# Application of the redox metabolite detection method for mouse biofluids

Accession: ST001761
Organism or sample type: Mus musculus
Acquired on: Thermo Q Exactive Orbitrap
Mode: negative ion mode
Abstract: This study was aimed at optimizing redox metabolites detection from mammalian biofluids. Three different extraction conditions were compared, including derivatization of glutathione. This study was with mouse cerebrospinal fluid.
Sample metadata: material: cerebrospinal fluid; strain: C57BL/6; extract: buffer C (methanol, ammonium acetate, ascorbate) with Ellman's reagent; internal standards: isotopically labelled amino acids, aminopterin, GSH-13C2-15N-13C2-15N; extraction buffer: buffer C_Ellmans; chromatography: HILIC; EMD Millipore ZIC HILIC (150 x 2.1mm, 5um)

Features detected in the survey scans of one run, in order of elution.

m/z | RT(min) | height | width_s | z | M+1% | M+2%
128.998 | 1.46 | 1.2e5 | 20 | - | - | -
204.915 | 1.46 | 7.2e4 | 23 | - | - | -
298.916 | 1.46 | 6.8e4 | 23 | - | - | -
220.938 | 1.49 | 5.1e4 | 15 | - | - | -
115.041 | 1.51 | 1.1e5 | 20 | - | - | -
80.966 | 1.54 | 9.3e4 | 14 | - | - | -
122.968 | 1.56 | 9.9e4 | 23 | - | - | -
258.923 | 1.56 | 7.3e4 | 24 | - | - | -
91.023 | 1.59 | 8.5e5 | 9 | - | - | -
143.109 | 1.59 | 6.6e5 | 23 | - | - | -
95.981 | 1.59 | 1.4e5 | 9 | - | - | -
196.986 | 1.59 | 1.2e5 | 26 | - | - | -
128.036 | 1.59 | 1.2e5 | 14 | - | - | -
100.986 | 1.61 | 2.1e5 | 5 | - | - | -
239.142 | 1.61 | 5.9e4 | 23 | - | - | -
228.933 | 1.64 | 1.4e5 | 23 | - | - | -
135.946 | 1.64 | 8.9e4 | 20 | - | - | -
198.956 | 1.64 | 8.2e4 | 26 | - | - | -
320.898 | 1.64 | 7.7e4 | 23 | 1 | 18 | -
206.951 | 1.66 | 8.8e4 | 23 | - | - | -
91.023 | 1.69 | 8.6e5 | 8 | - | - | -
172.960 | 1.71 | 1.4e5 | 11 | - | - | -
140.979 | 1.74 | 8.8e4 | 9 | - | - | -
146.967 | 1.74 | 5.0e4 | 27 | - | - | -
244.907 | 1.74 | 4.9e4 | 23 | - | - | -
135.031 | 1.76 | 1.7e5 | 8 | - | - | -
96.978 | 1.79 | 9.2e4 | 8 | - | - | -
143.109 | 1.81 | 6.7e5 | 13 | - | - | -
157.125 | 1.81 | 6.7e5 | 33 | - | - | -
121.030 | 1.81 | 3.0e5 | 39 | - | - | -
135.946 | 1.81 | 9.4e4 | 48 | - | - | -
200.176 | 1.81 | 8.1e4 | 33 | - | - | -
85.030 | 1.81 | 6.5e4 | 104 | - | - | -
410.004 | 1.81 | 6.2e4 | 6 | - | - | -
507.977 | 1.81 | 5.1e4 | 4 | 1 | 46 | -
423.024 | 1.83 | 2.7e5 | 6 | - | - | -
378.965 | 1.83 | 5.3e4 | 3 | - | - | -
223.030 | 1.84 | 1.5e5 | 23 | - | - | -
239.204 | 1.84 | 5.2e4 | 27 | - | - | -
227.073 | 1.84 | 5.0e4 | 24 | - | - | -
